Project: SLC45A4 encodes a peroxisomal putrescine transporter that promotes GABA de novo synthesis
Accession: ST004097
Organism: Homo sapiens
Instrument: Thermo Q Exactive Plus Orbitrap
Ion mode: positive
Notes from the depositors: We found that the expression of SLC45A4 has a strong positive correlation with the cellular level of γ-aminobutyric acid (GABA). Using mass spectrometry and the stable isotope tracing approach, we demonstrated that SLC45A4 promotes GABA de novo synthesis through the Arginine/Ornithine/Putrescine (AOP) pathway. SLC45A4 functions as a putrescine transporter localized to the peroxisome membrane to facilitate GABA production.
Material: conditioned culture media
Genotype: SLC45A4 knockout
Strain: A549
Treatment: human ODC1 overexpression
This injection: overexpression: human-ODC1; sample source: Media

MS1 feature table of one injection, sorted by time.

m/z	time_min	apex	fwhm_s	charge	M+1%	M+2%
217.106	8.75	1.0e5	4	-	-	-
87.067	8.75	7.7e4	72	-	-	-
140.057	8.75	7.2e4	20	-	-	-
394.087	8.75	4.0e4	6	-	-	-
153.077	8.75	5.4e4	12	-	-	-
184.046	8.75	4.6e4	53	-	-	-
173.129	8.75	4.6e4	144	-	-	-
181.139	8.75	4.5e4	4	-	-	-
268.010	8.75	4.3e4	6	-	-	-
446.260	8.75	4.0e4	19	-	-	-
355.042	8.75	4.0e4	3	-	-	-
158.067	8.75	3.9e4	16	-	-	-
110.072	8.76	1.7e5	40	-	-	-
383.041	8.76	9.0e4	6	-	-	-
207.998	8.76	6.6e4	7	-	-	-
170.042	8.76	6.1e4	6	-	-	-
339.077	8.76	5.2e4	5	-	-	-
379.076	8.76	4.5e4	7	-	-	-
183.113	8.76	4.0e4	28	-	-	-
361.059	8.76	1.8e5	6	-	-	-
291.950	8.76	1.3e5	7	-	-	-
171.076	8.76	7.9e4	8	-	-	-
178.059	8.76	6.2e4	50	-	-	-
209.078	8.76	5.9e4	39	-	-	-
392.265	8.76	4.0e4	11	-	-	-
185.165	8.76	3.8e4	7	-	-	-
169.058	8.77	6.2e4	9	-	-	-
333.061	8.77	5.8e4	4	-	-	-
193.028	8.77	5.2e4	6	-	-	-
114.103	8.78	2.3e5	104	-	-	-
76.076	8.78	4.4e4	64	-	-	-
227.089	8.78	3.8e4	3	-	-	-
214.006	8.78	2.0e5	9	-	-	-
180.049	8.78	5.5e4	13	-	-	-
227.034	8.78	5.4e4	7	-	-	-
155.076	8.78	4.4e4	48	-	-	-
127.123	8.78	4.0e4	57	-	-	-
131.034	8.78	3.9e4	4	-	-	-
89.048	8.78	3.9e4	62	-	-	-
111.067	8.79	6.7e4	397	-	-	-
117.066	8.79	5.8e4	34	-	-	-
111.017	8.79	7.1e4	64	-	-	-
158.137	8.80	1.9e5	166	-	-	-
268.176	8.80	4.5e4	142	-	-	-
150.113	8.82	3.9e4	58	-	-	-
166.051	8.82	4.9e4	24	-	-	-
120.102	8.82	4.0e4	66	-	-	-
259.115	8.82	4.0e4	4	-	-	-
217.107	8.83	1.1e5	5	-	-	-
265.177	8.83	9.0e4	72	-	-	-
248.170	8.83	5.8e4	74	-	-	-
150.179	8.83	3.8e4	25	-	-	-
182.032	8.83	6.5e4	69	-	-	-
142.948	8.83	4.7e4	40	-	-	-
446.260	8.83	4.2e4	7	-	-	-
386.239	8.84	4.3e4	75	-	-	-
225.072	8.85	5.8e4	69	-	-	-
116.090	8.85	5.0e4	103	-	-	-
217.107	8.86	1.0e5	4	-	-	-
151.197	8.88	4.1e4	30	-	-	-
157.170	8.88	6.6e4	82	-	-	-
102.067	8.89	2.1e5	571	-	-	-
200.023	8.89	1.8e5	62	-	-	-
650.396	8.89	3.8e4	15	-	-	-
178.009	8.95	1.5e5	17	-	-	-
93.022	8.98	3.8e4	48	-	-	-
226.165	8.99	4.3e4	94	-	-	-
241.050	9.03	1.2e5	63	-	-	-
134.118	9.03	4.7e4	71	-	-	-
124.097	9.03	4.8e4	163	-	-	-
158.096	9.05	4.5e4	151	-	-	-
355.011	9.06	5.3e4	7	-	-	-
262.981	9.12	7.1e4	34	-	-	-
180.978	9.13	4.7e4	65	-	-	-
206.078	9.15	4.0e4	9	-	-	-
119.086	9.15	4.7e4	4	-	-	-
222.005	9.17	1.2e5	69	-	-	-
161.165	9.17	3.8e4	14	-	-	-
280.954	9.17	4.8e4	31	-	-	-
184.889	9.25	8.2e4	39	-	-	-
144.928	9.25	6.4e4	40	-	-	-
139.012	9.25	4.3e4	28	-	-	-
100.051	9.26	5.9e4	567	-	-	-
94.066	9.27	4.0e4	66	-	-	-
141.102	9.29	5.0e4	425	-	-	-
354.264	9.30	4.0e4	54	-	-	-
338.108	9.35	4.9e4	111	-	-	-
160.097	9.35	4.8e4	136	-	-	-
158.067	9.35	4.3e4	12	-	-	-
318.264	9.35	4.1e4	15	-	-	-
385.210	9.36	3.9e4	14	-	-	-
342.212	9.36	4.8e4	80	-	-	-
366.139	9.36	4.7e4	42	-	-	-
220.044	9.36	3.9e4	8	-	-	-
95.025	9.36	3.8e4	5	-	-	-
197.090	9.37	6.5e4	110	-	-	-
108.056	9.37	5.0e4	129	-	-	-
87.056	9.37	3.9e4	5	-	-	-
380.255	9.37	3.8e4	10	-	-	-
481.317	9.39	4.4e4	4	-	-	-
247.227	9.39	4.7e4	120	-	-	-
123.085	9.41	5.8e4	53	-	-	-
342.176	9.41	4.1e4	14	-	-	-
178.022	9.42	6.7e4	101	-	-	-
284.134	9.42	4.8e4	12	-	-	-
85.040	9.42	5.1e4	102	-	-	-
209.078	9.42	4.5e4	17	-	-	-
131.056	9.45	4.1e4	20	-	-	-
327.141	9.45	1.4e5	13	-	-	-
228.983	9.45	4.0e4	10	-	-	-
202.108	9.45	3.8e4	4	-	-	-
189.073	9.46	1.6e5	76	-	-	-
141.066	9.46	5.8e4	611	-	-	-
206.129	9.46	4.4e4	87	-	-	-
174.149	9.47	4.2e4	83	-	-	-
320.035	9.47	6.8e4	8	-	-	-
271.079	9.47	5.1e4	14	-	-	-
200.201	9.47	3.8e4	8	-	-	-
129.077	9.48	2.0e5	489	-	-	-
298.053	9.48	1.4e5	11	-	-	-
226.034	9.48	6.2e4	17	-	-	-
298.150	9.48	5.9e4	50	-	-	-
113.046	9.48	9.0e4	377	-	-	-
160.062	9.48	4.7e4	85	-	-	-
114.067	9.48	4.0e4	23	-	-	-
113.054	9.49	4.5e4	82	-	-	-
584.356	9.49	4.0e4	10	-	-	-
162.076	9.50	1.1e5	46	-	-	-
206.139	9.50	1.1e5	530	-	-	-
201.037	9.50	5.1e4	4	-	-	-
245.063	9.50	4.6e4	7	-	-	-
287.110	9.50	4.0e4	1	-	-	-
264.846	9.50	8.9e4	4	-	-	-
226.144	9.50	6.6e4	489	-	-	-
132.077	9.50	6.2e4	56	-	-	-
210.113	9.50	5.1e4	59	-	-	-
323.197	9.50	3.9e4	10	-	-	-
406.280	9.51	1.2e5	35	-	-	-
250.057	9.51	8.4e4	14	-	-	-
344.158	9.51	6.8e4	189	-	-	-
328.212	9.51	4.7e4	77	-	-	-
302.269	9.51	4.6e4	17	-	-	-
481.317	9.51	4.5e4	3	-	-	-
213.160	9.51	4.4e4	93	-	-	-
227.175	9.51	4.2e4	10	-	-	-
268.176	9.51	4.0e4	9	-	-	-
564.360	9.51	3.9e4	5	-	-	-
117.103	9.51	2.4e5	241	-	-	-
284.870	9.51	7.6e4	23	-	-	-
305.159	9.51	5.6e4	146	-	-	-
146.092	9.51	5.1e4	81	-	-	-
142.086	9.51	4.2e4	44	-	-	-
650.396	9.51	4.2e4	6	-	-	-
327.994	9.51	4.0e4	6	-	-	-
220.916	9.52	5.0e4	10	-	-	-
266.160	9.52	4.5e4	32	-	-	-
184.097	9.52	4.5e4	13	-	-	-
302.196	9.52	4.4e4	17	-	-	-
173.067	9.52	4.1e4	16	-	-	-
131.082	9.52	3.9e4	58	-	-	-
200.128	9.53	1.6e5	108	-	-	-
315.123	9.53	1.3e5	147	-	-	-
183.051	9.53	1.2e5	39	-	-	-
392.264	9.53	1.2e5	30	-	-	-
278.862	9.53	1.1e5	9	-	-	-
195.114	9.53	9.7e4	315	-	-	-
419.316	9.53	7.3e4	53	-	-	-
240.108	9.53	6.7e4	20	-	-	-
126.066	9.53	5.7e4	190	-	-	-
150.076	9.53	4.1e4	27	-	-	-
309.217	9.53	4.0e4	7	-	-	-
226.165	9.53	3.9e4	2	-	-	-
205.082	9.53	3.8e4	3	-	-	-
382.837	9.53	1.2e5	8	-	-	-
371.316	9.53	1.0e5	71	-	-	-
222.062	9.53	9.8e4	38	-	-	-
399.250	9.53	8.5e4	41	-	-	-
167.107	9.53	4.8e4	41	-	-	-
154.123	9.53	4.6e4	13	-	-	-
237.133	9.53	4.6e4	211	-	-	-
377.882	9.53	4.5e4	5	-	-	-
256.154	9.53	4.5e4	88	-	-	-
185.081	9.53	4.4e4	18	-	-	-
240.131	9.53	4.4e4	61	-	-	-
228.123	9.53	4.3e4	18	-	-	-
392.287	9.53	4.0e4	9	-	-	-
140.046	9.54	8.4e4	43	-	-	-
184.035	9.54	8.1e4	9	-	-	-
388.342	9.54	8.1e4	56	-	-	-
138.030	9.54	7.4e4	40	-	-	-
380.254	9.54	4.6e4	23	-	-	-
137.983	9.54	2.2e5	6	-	-	-
144.934	9.54	5.6e4	13	-	-	-
131.057	9.54	5.0e4	67	-	-	-
230.139	9.54	4.8e4	115	-	-	-
180.087	9.54	4.2e4	20	-	-	-
235.951	9.54	4.1e4	4	-	-	-
123.117	9.54	3.9e4	9	-	-	-
293.098	9.54	3.8e4	5	-	-	-
252.977	9.56	1.1e5	6	-	-	-
133.028	9.56	7.1e4	6	-	-	-
276.196	9.56	5.2e4	12	-	-	-
112.076	9.56	4.7e4	57	-	-	-
153.091	9.56	3.8e4	13	-	-	-
437.815	9.56	5.6e4	6	-	-	-
204.123	9.56	3.9e4	2	-	-	-
240.906	9.57	8.8e4	8	-	-	-
206.102	9.57	5.0e4	42	-	-	-
432.859	9.57	4.9e4	4	-	-	-
155.107	9.57	4.6e4	6	-	-	-
103.039	9.57	4.2e4	31	-	-	-
158.913	9.57	1.3e5	11	-	-	-
157.050	9.57	4.8e4	211	-	-	-
198.062	9.57	4.7e4	20	-	-	-
264.253	9.57	4.7e4	98	-	-	-
183.077	9.57	4.5e4	35	-	-	-
109.102	9.58	3.9e4	9	-	-	-
297.217	9.59	1.1e5	397	-	-	-
361.184	9.59	9.2e4	148	-	-	-
196.097	9.59	6.3e4	53	-	-	-
164.092	9.59	5.5e4	86	-	-	-
198.113	9.59	5.1e4	110	-	-	-
256.264	9.59	5.1e4	46	-	-	-
237.159	9.59	4.8e4	10	-	-	-
264.884	9.60	5.5e4	8	-	-	-
278.212	9.60	4.9e4	65	-	-	-
97.065	9.60	4.7e4	49	-	-	-
181.134	9.60	4.4e4	81	-	-	-
270.279	9.60	4.0e4	10	-	-	-
98.061	9.60	3.8e4	20	-	-	-
188.092	9.60	4.6e4	155	-	-	-
168.066	9.60	4.4e4	14	-	-	-
442.147	9.61	5.6e4	6	-	-	-
354.264	9.61	4.6e4	17	-	-	-
244.227	9.61	4.2e4	27	-	-	-
243.064	9.62	5.1e4	76	-	-	-
182.081	9.62	4.3e4	23	-	-	-
384.795	9.62	4.1e4	3	-	-	-
158.056	9.63	6.1e4	23	-	-	-
231.098	9.63	5.9e4	6	-	-	-
213.087	9.63	5.4e4	7	-	-	-
203.092	9.63	4.3e4	62	-	-	-
326.196	9.63	4.2e4	13	-	-	-
309.217	9.63	3.9e4	6	-	-	-
203.068	9.63	1.8e5	43	-	-	-
227.128	9.63	4.7e4	47	-	-	-
215.053	9.63	4.0e4	10	-	-	-
175.108	9.63	3.9e4	29	-	-	-
179.118	9.64	4.7e4	74	-	-	-
287.110	9.64	4.0e4	8	-	-	-
298.101	9.65	1.7e5	8	-	-	-
249.073	9.65	1.2e5	19	-	-	-
206.067	9.65	5.3e4	470	-	-	-
253.080	9.68	4.8e4	7	-	-	-
167.118	9.68	4.7e4	331	-	-	-
222.149	9.68	4.1e4	22	-	-	-
182.067	9.69	9.5e4	534	-	-	-
268.176	9.69	4.4e4	18	-	-	-
115.095	9.69	4.4e4	22	-	-	-
201.037	9.69	5.8e4	14	-	-	-
114.067	9.69	4.0e4	12	-	-	-
244.264	9.69	3.9e4	23	-	-	-
106.050	9.70	4.9e4	46	-	-	-
650.396	9.71	4.6e4	4	-	-	-
157.080	9.72	5.5e4	86	-	-	-
271.079	9.72	4.9e4	62	-	-	-
310.222	9.72	4.2e4	36	-	-	-
230.079	9.72	1.3e5	525	-	-	-
274.959	9.72	3.9e4	11	-	-	-
233.100	9.72	3.9e4	3	-	-	-
192.138	9.72	3.8e4	17	-	-	-
198.185	9.74	4.5e4	97	-	-	-
240.180	9.74	4.1e4	20	-	-	-
197.128	9.74	4.0e4	69	-	-	-
194.154	9.75	5.7e4	221	-	-	-
680.442	9.77	4.2e4	25	-	-	-
170.137	9.77	6.8e4	388	-	-	-
365.136	9.78	2.0e5	212	-	-	-
393.298	9.78	5.6e4	337	-	-	-
207.159	9.78	5.3e4	513	-	-	-
338.108	9.78	4.9e4	77	-	-	-
143.082	9.78	4.3e4	113	-	-	-
175.001	9.78	4.3e4	22	-	-	-
354.264	9.78	3.9e4	29	-	-	-
318.264	9.78	3.8e4	26	-	-	-
154.123	9.78	3.8e4	8	-	-	-
185.165	9.78	4.2e4	5	-	-	-
344.207	9.78	3.8e4	18	-	-	-
232.023	9.79	6.7e4	224	-	-	-
584.357	9.79	4.4e4	7	-	-	-
259.115	9.79	4.1e4	9	-	-	-
481.317	9.80	4.3e4	11	-	-	-
227.176	9.80	4.2e4	18	-	-	-
309.217	9.81	4.3e4	6	-	-	-
200.237	9.81	3.9e4	29	-	-	-
404.249	9.81	4.0e4	6	-	-	-
209.078	9.82	4.3e4	53	-	-	-
267.120	9.82	4.0e4	28	-	-	-
222.149	9.83	3.8e4	3	-	-	-
115.095	9.84	3.9e4	6	-	-	-
366.139	9.85	5.3e4	206	-	-	-
243.083	9.85	4.1e4	14	-	-	-
179.128	9.86	3.8e4	4	-	-	-
214.984	9.86	4.7e4	52	-	-	-
385.210	9.86	4.0e4	28	-	-	-
203.934	9.87	6.2e4	67	-	-	-
226.034	9.88	7.3e4	64	-	-	-
540.330	9.92	4.0e4	7	-	-	-
151.087	9.92	3.8e4	6	-	-	-
208.935	9.93	4.1e4	51	-	-	-
481.317	9.95	4.7e4	6	-	-	-
178.986	9.95	4.1e4	5	-	-	-
301.056	9.97	4.0e4	56	-	-	-
233.079	9.98	8.6e4	346	-	-	-
94.066	9.98	3.8e4	13	-	-	-
205.033	9.98	4.3e4	65	-	-	-
337.105	9.99	2.1e5	342	-	-	-
247.034	9.99	8.7e4	76	-	-	-
584.357	9.99	4.4e4	3	-	-	-
240.884	9.99	4.0e4	16	-	-	-
299.110	10.00	1.2e5	212	-	-	-
261.110	10.01	2.1e5	346	-	-	-
460.276	10.01	4.0e4	27	-	-	-
133.983	10.04	3.9e4	31	-	-	-
481.317	10.05	3.9e4	5	-	-	-
239.089	10.07	8.4e4	351	-	-	-
263.013	10.08	1.0e5	31	-	-	-
279.074	10.08	3.9e4	33	-	-	-
392.288	10.08	3.8e4	11	-	-	-
540.331	10.13	4.5e4	4	-	-	-
195.155	10.15	1.0e5	27	-	-	-
402.117	10.15	4.0e4	18	-	-	-
584.356	10.16	4.4e4	8	-	-	-
220.044	10.17	4.1e4	15	-	-	-
503.330	10.18	3.8e4	4	-	-	-
259.105	10.19	4.2e4	26	-	-	-
264.061	10.20	7.6e4	77	-	-	-
650.396	10.21	3.9e4	7	-	-	-
185.165	10.21	3.9e4	31	-	-	-
268.176	10.24	3.9e4	20	-	-	-
584.357	10.24	3.8e4	3	-	-	-
253.044	10.26	6.0e4	366	-	-	-
385.210	10.27	4.0e4	7	-	-	-
269.016	10.29	1.3e5	64	-	-	-
150.113	10.29	3.8e4	39	-	-	-
540.330	10.29	4.1e4	13	-	-	-
163.983	10.32	4.7e4	52	-	-	-
318.264	10.32	3.9e4	26	-	-	-
244.094	10.33	1.6e5	238	-	-	-
184.889	10.34	6.2e4	84	-	-	-
162.907	10.35	2.3e5	67	-	-	-
584.357	10.36	4.2e4	4	-	-	-
186.996	10.37	4.1e4	55	-	-	-
230.989	10.44	1.1e5	63	-	-	-
249.050	10.44	1.3e5	186	-	-	-
278.212	10.44	3.9e4	16	-	-	-
157.170	10.50	3.9e4	41	-	-	-
254.005	10.51	1.7e5	67	-	-	-
172.058	10.52	5.9e4	214	-	-	-
151.087	10.52	4.2e4	4	-	-	-
173.078	10.55	1.7e5	198	-	-	-
222.005	10.56	5.3e4	74	-	-	-
203.092	10.58	3.9e4	8	-	-	-
372.259	10.58	3.8e4	13	-	-	-
317.209	10.58	3.8e4	5	-	-	-
167.107	10.60	4.2e4	37	-	-	-
244.264	10.62	3.8e4	26	-	-	-
564.359	10.62	3.8e4	50	-	-	-
134.118	10.66	4.1e4	15	-	-	-
197.128	10.66	3.8e4	3	-	-	-
404.249	10.67	4.1e4	25	-	-	-
248.170	10.68	3.9e4	45	-	-	-
130.123	10.68	3.8e4	8	-	-	-
301.089	10.68	5.4e4	21	-	-	-
160.097	10.69	4.3e4	16	-	-	-
264.144	10.69	3.9e4	5	-	-	-
252.171	10.70	5.8e4	153	-	-	-
215.125	10.70	6.3e4	188	-	-	-
203.092	10.70	3.9e4	3	-	-	-
392.287	10.70	3.9e4	9	-	-	-
197.128	10.71	3.9e4	15	-	-	-
628.383	10.72	4.3e4	5	-	-	-
226.165	10.72	4.2e4	5	-	-	-
227.176	10.72	3.8e4	2	-	-	-
224.186	10.72	4.7e4	361	-	-	-
540.330	10.72	4.1e4	5	-	-	-
244.264	10.72	4.0e4	17	-	-	-
222.170	10.72	3.9e4	2	-	-	-
650.396	10.72	3.8e4	6	-	-	-
399.178	10.73	6.6e4	110	-	-	-
389.258	10.73	4.6e4	199	-	-	-
354.264	10.73	4.3e4	50	-	-	-
340.144	10.73	4.4e4	21	-	-	-
196.097	10.73	4.0e4	12	-	-	-
245.099	10.73	3.9e4	45	-	-	-
84.056	10.74	4.1e4	13	-	-	-
402.117	10.74	3.8e4	16	-	-	-
85.040	10.76	4.1e4	11	-	-	-
303.046	10.77	1.3e5	29	-	-	-
158.097	10.77	4.2e4	9	-	-	-
